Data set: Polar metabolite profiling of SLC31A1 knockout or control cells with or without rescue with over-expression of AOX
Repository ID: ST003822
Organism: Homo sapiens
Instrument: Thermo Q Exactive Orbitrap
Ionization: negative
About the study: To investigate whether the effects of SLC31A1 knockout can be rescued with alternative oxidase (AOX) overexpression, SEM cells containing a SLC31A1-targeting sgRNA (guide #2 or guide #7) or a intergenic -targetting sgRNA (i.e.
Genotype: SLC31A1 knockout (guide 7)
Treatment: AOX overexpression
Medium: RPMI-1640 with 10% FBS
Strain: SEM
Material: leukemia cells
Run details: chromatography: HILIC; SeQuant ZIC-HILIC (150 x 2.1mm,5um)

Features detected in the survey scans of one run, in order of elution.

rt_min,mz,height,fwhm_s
7.99,277.038,6.0e5,4
7.99,275.013,5.4e5,4
7.99,381.049,5.1e5,4
7.99,426.937,4.9e5,3
7.99,273.073,4.7e5,9
7.99,362.084,4.5e5,4
7.99,247.064,4.1e5,4
7.99,292.068,3.9e5,4
7.99,272.089,3.5e5,4
7.99,158.994,3.2e5,6
7.99,112.988,3.1e5,7
7.99,350.977,2.3e5,3
7.99,327.048,2.2e5,6
7.99,352.070,2.1e5,4
7.99,304.068,2.0e5,4
7.99,433.062,1.8e5,4
7.99,375.058,1.8e5,9
7.99,247.995,1.8e5,4
7.99,437.073,1.7e5,4
7.99,448.079,1.3e5,6
7.99,356.111,1.3e5,4
7.99,377.054,1.3e5,6
7.99,256.047,1.2e5,4
7.99,401.085,1.2e5,3
8.01,586.994,4.0e5,3
8.01,641.019,1.4e5,6
8.01,373.079,8.3e5,22
8.01,145.003,7.6e5,7
8.01,391.066,1.5e5,7
8.01,244.023,1.2e5,4
8.01,469.084,1.1e5,9
8.04,249.025,1.3e6,46
8.04,310.050,1.1e6,9
8.04,226.013,8.1e5,25
8.04,214.997,7.8e5,7
8.04,149.046,6.8e5,12
8.04,183.007,3.7e5,15
8.04,364.058,3.4e5,8
8.04,390.037,2.8e5,8
8.04,441.036,1.4e5,7
